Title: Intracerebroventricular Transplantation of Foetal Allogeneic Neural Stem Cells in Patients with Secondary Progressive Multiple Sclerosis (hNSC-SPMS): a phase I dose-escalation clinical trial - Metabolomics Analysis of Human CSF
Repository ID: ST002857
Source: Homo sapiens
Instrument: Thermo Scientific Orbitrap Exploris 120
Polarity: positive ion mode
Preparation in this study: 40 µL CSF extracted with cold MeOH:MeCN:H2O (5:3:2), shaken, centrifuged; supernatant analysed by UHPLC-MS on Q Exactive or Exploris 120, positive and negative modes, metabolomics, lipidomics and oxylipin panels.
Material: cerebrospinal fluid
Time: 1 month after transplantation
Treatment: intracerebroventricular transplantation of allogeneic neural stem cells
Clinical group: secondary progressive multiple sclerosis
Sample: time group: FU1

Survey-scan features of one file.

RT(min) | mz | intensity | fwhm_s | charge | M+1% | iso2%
2.06 | 397.3327 | 6.0e4 | 5 | - | - | -
2.07 | 313.2374 | 8.4e5 | 2 | 1 | 22 | -
2.07 | 235.1305 | 7.7e5 | 1 | 1 | 12 | -
2.07 | 387.2742 | 3.6e5 | 2 | 1 | 25 | -
2.07 | 157.0495 | 2.9e5 | 1 | - | - | -
2.07 | 311.1828 | 2.4e5 | 2 | - | - | -
2.07 | 195.1379 | 2.2e5 | 1 | - | - | -
2.07 | 213.1486 | 1.9e5 | 1 | - | - | -
2.07 | 285.2537 | 1.5e5 | 1 | - | - | -
2.07 | 230.1751 | 1.1e5 | 2 | - | - | -
2.07 | 385.1673 | 8.8e4 | 1 | - | - | -
2.07 | 185.1172 | 8.4e4 | 3 | - | - | -
2.07 | 349.1986 | 7.8e4 | 6 | - | - | -
2.07 | 230.1056 | 6.9e4 | 1 | - | - | -
2.07 | 329.3164 | 6.8e4 | 1 | - | - | -
2.07 | 316.2846 | 6.7e4 | 2 | - | - | -
2.07 | 281.0510 | 5.6e4 | 2 | - | - | -
2.07 | 391.2844 | 5.2e5 | 7 | 1 | 24 | -
2.07 | 189.0400 | 4.7e5 | 1 | - | - | -
2.07 | 361.0362 | 3.6e5 | 1 | - | - | -
2.07 | 741.1959 | 3.3e5 | 10 | 1 | 71 | 48
2.07 | 206.5127 | 3.1e5 | 1 | - | - | -
2.07 | 813.6853 | 2.9e5 | 12 | - | - | -
2.07 | 258.2792 | 2.4e5 | 1 | - | - | -
2.07 | 407.0418 | 1.8e5 | 1 | - | - | -
2.07 | 340.0531 | 1.6e5 | 1 | - | - | -
2.07 | 285.1309 | 1.3e5 | 1 | - | - | -
2.07 | 451.2305 | 1.1e5 | 1 | - | - | -
2.07 | 341.0513 | 1.1e5 | 2 | - | - | -
2.07 | 327.1414 | 1.1e5 | 1 | - | - | -
2.07 | 256.2999 | 1.0e5 | 1 | - | - | -
2.07 | 322.0778 | 1.0e5 | 2 | - | - | -
2.07 | 799.6694 | 6.9e4 | 12 | - | - | -
2.07 | 203.0855 | 6.6e4 | 1 | - | - | -
2.07 | 438.9791 | 5.5e4 | 2 | - | - | -
2.07 | 341.1570 | 4.6e4 | 2 | - | - | -
2.07 | 225.0436 | 5.5e5 | 2 | - | - | -
2.07 | 201.0773 | 4.5e5 | 1 | - | - | -
2.07 | 413.2663 | 4.1e5 | 6 | 1 | 30 | -
2.07 | 373.2197 | 4.0e5 | 1 | - | - | -
2.07 | 519.1391 | 4.0e5 | 23 | - | - | -
2.07 | 291.0877 | 3.3e5 | 1 | - | - | -
2.07 | 155.0161 | 2.4e5 | 1 | - | - | -
2.07 | 202.0698 | 2.2e5 | 1 | - | - | -
2.07 | 811.6696 | 1.2e5 | 11 | - | - | -
2.07 | 496.3400 | 1.1e5 | 2 | - | - | -
2.07 | 365.1935 | 8.0e4 | 16 | - | - | -
2.07 | 704.5790 | 5.0e4 | 6 | - | - | -
2.07 | 323.1831 | 4.9e4 | 9 | - | - | -
2.08 | 199.1693 | 1.2e5 | 1 | - | - | -
2.08 | 149.0233 | 9.6e4 | 2 | - | - | -
2.08 | 347.1828 | 5.6e4 | 6 | - | - | -
2.08 | 801.1590 | 4.9e4 | 6 | - | - | -
2.08 | 309.0859 | 2.5e5 | 1 | - | - | -
2.08 | 161.0812 | 1.8e5 | 2 | - | - | -
2.08 | 301.1985 | 1.6e5 | 2 | - | - | -
2.08 | 291.1566 | 1.1e5 | 7 | - | - | -
2.08 | 397.3245 | 8.7e4 | 10 | - | - | -
2.09 | 797.1622 | 2.8e5 | 8 | 1 | 64 | 60
2.09 | 399.2354 | 1.5e5 | 1 | - | - | -
2.09 | 398.8422 | 1.1e5 | 6 | - | - | -
2.09 | 385.1833 | 7.1e4 | 1 | - | - | -
2.09 | 537.1660 | 5.2e4 | 2 | - | - | -
2.09 | 692.8351 | 5.0e4 | 11 | - | - | -
2.09 | 703.2147 | 4.8e4 | 1 | - | - | -
2.09 | 355.2776 | 4.7e4 | 7 | - | - | -
2.09 | 136.0216 | 7.2e5 | 1 | - | - | -
2.09 | 270.3156 | 2.6e5 | 1 | - | - | -
2.09 | 304.1883 | 2.3e5 | 1 | - | - | -
2.09 | 265.1771 | 1.5e5 | 1 | - | - | -
2.09 | 205.0171 | 8.0e4 | 8 | - | - | -
2.09 | 406.3380 | 5.9e4 | 7 | - | - | -
2.10 | 239.1278 | 6.8e5 | 1 | - | - | -
2.10 | 435.2355 | 2.8e5 | 1 | - | - | -
2.10 | 348.2146 | 2.1e5 | 2 | - | - | -
2.10 | 407.3459 | 1.9e5 | 7 | 2 | 53 | -
2.10 | 413.2536 | 1.8e5 | 1 | - | - | -
2.10 | 294.2040 | 9.7e4 | 1 | - | - | -
2.10 | 437.2147 | 9.4e4 | 1 | - | - | -
2.10 | 636.1480 | 8.0e4 | 7 | - | - | -
2.10 | 155.1430 | 5.3e4 | 6 | - | - | -
2.10 | 391.3327 | 5.2e4 | 6 | - | - | -
2.10 | 451.1730 | 4.8e4 | 1 | - | - | -
2.10 | 249.1461 | 1.8e5 | 5 | - | - | -
2.10 | 80.0495 | 1.6e5 | 10 | - | - | -
2.10 | 99.0139 | 1.4e5 | 3 | - | - | -
2.10 | 268.1884 | 1.4e5 | 1 | - | - | -
2.10 | 272.2221 | 1.2e5 | 1 | - | - | -
2.10 | 536.1655 | 1.1e5 | 6 | - | - | -
2.10 | 505.3351 | 9.4e4 | 1 | - | - | -
2.10 | 434.3056 | 8.7e4 | 7 | 2 | 40 | -
2.10 | 374.3265 | 6.9e4 | 1 | - | - | -
2.10 | 247.1304 | 5.9e4 | 6 | - | - | -
2.11 | 211.1693 | 6.3e5 | 1 | 1 | 10 | -
2.11 | 193.1587 | 5.1e5 | 1 | - | - | -
2.11 | 175.1481 | 3.6e5 | 1 | 1 | 14 | -
2.11 | 152.0706 | 1.8e5 | 1 | - | - | -
2.11 | 124.0870 | 1.5e5 | 2 | - | - | -
2.11 | 229.1798 | 1.5e5 | 1 | - | - | -
2.11 | 266.1517 | 1.3e5 | 1 | - | - | -
2.11 | 391.2091 | 6.4e4 | 7 | - | - | -
2.11 | 257.1722 | 1.8e5 | 1 | - | - | -
2.11 | 308.2221 | 1.4e5 | 2 | - | - | -
2.11 | 312.2534 | 7.9e4 | 4 | - | - | -
2.11 | 524.3714 | 4.7e4 | 3 | - | - | -
2.11 | 285.1672 | 8.1e5 | 1 | - | - | -
2.11 | 241.1410 | 5.9e5 | 1 | - | - | -
2.11 | 191.1642 | 4.1e5 | 1 | - | - | -
2.11 | 139.1118 | 1.4e5 | 1 | - | - | -
2.11 | 318.1653 | 1.3e5 | 1 | - | - | -
2.11 | 454.1403 | 1.1e5 | 1 | - | - | -
2.11 | 255.1592 | 1.0e5 | 1 | - | - | -
2.11 | 157.1224 | 1.0e5 | 2 | - | - | -
2.11 | 183.9856 | 9.9e4 | 2 | - | - | -
2.11 | 702.8641 | 9.1e4 | 7 | - | - | -
2.11 | 308.1364 | 8.6e4 | 1 | - | - | -
2.11 | 296.2585 | 5.6e4 | 3 | - | - | -
2.11 | 808.5837 | 5.5e4 | 2 | - | - | -
2.11 | 770.8514 | 5.5e4 | 8 | - | - | -
2.11 | 395.2044 | 5.0e4 | 2 | - | - | -
2.11 | 490.8696 | 4.9e4 | 7 | - | - | -
2.11 | 482.8576 | 4.7e4 | 5 | - | - | -
2.12 | 263.0562 | 8.3e5 | 1 | - | - | -
2.12 | 207.0320 | 7.9e5 | 1 | - | - | -
2.12 | 304.8943 | 7.1e5 | 1 | - | - | -
2.12 | 240.1958 | 6.9e5 | 1 | - | - | -
2.12 | 270.9777 | 6.2e5 | 1 | - | - | -
2.12 | 225.0430 | 6.0e5 | 1 | - | - | -
2.12 | 498.9014 | 5.7e5 | 2 | 1 | 7 | -
2.12 | 218.9198 | 4.9e5 | 1 | - | - | -
2.12 | 140.0683 | 4.5e5 | 1 | - | - | -
2.12 | 264.1934 | 3.2e5 | 1 | - | - | -
2.12 | 420.8851 | 3.2e5 | 3 | - | - | -
2.12 | 352.8976 | 3.1e5 | 3 | - | - | -
2.12 | 566.8888 | 2.7e5 | 3 | - | - | -
2.12 | 297.0825 | 2.6e5 | 2 | - | - | -
2.12 | 180.9898 | 2.6e5 | 1 | - | - | -
2.12 | 372.8818 | 2.6e5 | 1 | - | - | -
2.12 | 82.9450 | 2.6e5 | 1 | - | - | -
2.12 | 788.6171 | 2.5e5 | 9 | 1 | 49 | -
2.12 | 760.5857 | 2.3e5 | 11 | 1 | 37 | -
2.12 | 325.1986 | 2.1e5 | 2 | - | - | -
2.12 | 249.0585 | 2.0e5 | 1 | - | - | -
2.12 | 265.0897 | 2.0e5 | 1 | - | - | -
2.12 | 782.5683 | 2.0e5 | 2 | 1 | 51 | -
2.12 | 440.8693 | 1.8e5 | 2 | - | - | -
2.12 | 488.8726 | 1.8e5 | 6 | - | - | -
2.12 | 835.6666 | 1.7e5 | 2 | 1 | 62 | -
2.12 | 186.9810 | 1.7e5 | 1 | - | - | -
2.12 | 284.9101 | 1.6e5 | 1 | - | - | -
2.12 | 181.9882 | 1.6e5 | 1 | - | - | -
2.12 | 242.2113 | 1.6e5 | 1 | - | - | -
2.12 | 540.8897 | 1.5e5 | 6 | - | - | -
2.12 | 814.6886 | 1.5e5 | 11 | 1 | 37 | -
2.12 | 377.0234 | 1.4e5 | 1 | - | - | -
2.12 | 556.8600 | 1.4e5 | 2 | - | - | -
2.12 | 406.9525 | 1.4e5 | 1 | - | - | -
2.12 | 472.9021 | 1.4e5 | 6 | - | - | -
2.12 | 810.5995 | 1.3e5 | 2 | 1 | 51 | -
2.12 | 474.9401 | 1.2e5 | 1 | - | - | -
2.12 | 634.8764 | 1.2e5 | 4 | - | - | -
2.12 | 266.0871 | 1.2e5 | 1 | - | - | -
2.12 | 354.8948 | 1.2e5 | 1 | - | - | -
2.12 | 138.9954 | 1.2e5 | 1 | - | - | -
2.12 | 306.8946 | 1.1e5 | 2 | - | - | -
2.12 | 608.8773 | 1.1e5 | 6 | - | - | -
2.12 | 265.0530 | 1.1e5 | 1 | - | - | -
2.12 | 703.5754 | 1.0e5 | 12 | 1 | 45 | -
2.12 | 422.8821 | 1.0e5 | 3 | - | - | -
2.12 | 508.8571 | 9.9e4 | 2 | - | - | -
2.12 | 411.2719 | 9.4e4 | 2 | - | - | -
2.12 | 209.9461 | 9.1e4 | 2 | - | - | -
2.12 | 139.9634 | 7.8e4 | 2 | - | - | -
2.12 | 812.6728 | 7.2e4 | 10 | - | - | -
2.12 | 281.1057 | 7.0e4 | 1 | - | - | -
2.12 | 429.0888 | 6.9e4 | 3 | - | - | -
2.12 | 371.2793 | 6.7e4 | 1 | - | - | -
2.12 | 201.9910 | 6.3e4 | 1 | - | - | -
2.12 | 833.6510 | 6.3e4 | 2 | - | - | -
2.12 | 542.9280 | 6.2e4 | 1 | - | - | -
2.12 | 367.2094 | 5.6e4 | 5 | - | - | -
2.12 | 576.8440 | 5.5e4 | 1 | - | - | -
2.12 | 786.6016 | 5.4e4 | 11 | - | - | -
2.12 | 550.8452 | 5.2e4 | 2 | - | - | -
2.12 | 303.1566 | 5.1e4 | 4 | - | - | -
2.12 | 151.1230 | 1.2e5 | 1 | - | - | -
2.12 | 336.2509 | 1.0e5 | 4 | - | - | -
2.12 | 785.6534 | 9.5e4 | 10 | 1 | 42 | -
2.12 | 746.6064 | 5.6e4 | 3 | - | - | -
2.12 | 338.3418 | 5.6e4 | 20 | - | - | -
2.12 | 200.0004 | 5.6e4 | 1 | - | - | -
2.13 | 158.1539 | 8.1e5 | 1 | - | - | -
2.13 | 151.1117 | 4.4e5 | 1 | - | - | -
2.13 | 693.1173 | 4.3e5 | 5 | 1 | 61 | 40
2.13 | 113.0711 | 4.2e5 | 2 | - | - | -
2.13 | 109.0650 | 2.9e5 | 1 | - | - | -
2.13 | 298.1107 | 1.8e5 | 1 | - | - | -
2.13 | 214.0896 | 1.3e5 | 1 | - | - | -
2.13 | 333.1673 | 1.0e5 | 2 | - | - | -
2.13 | 199.1805 | 9.0e4 | 2 | - | - | -
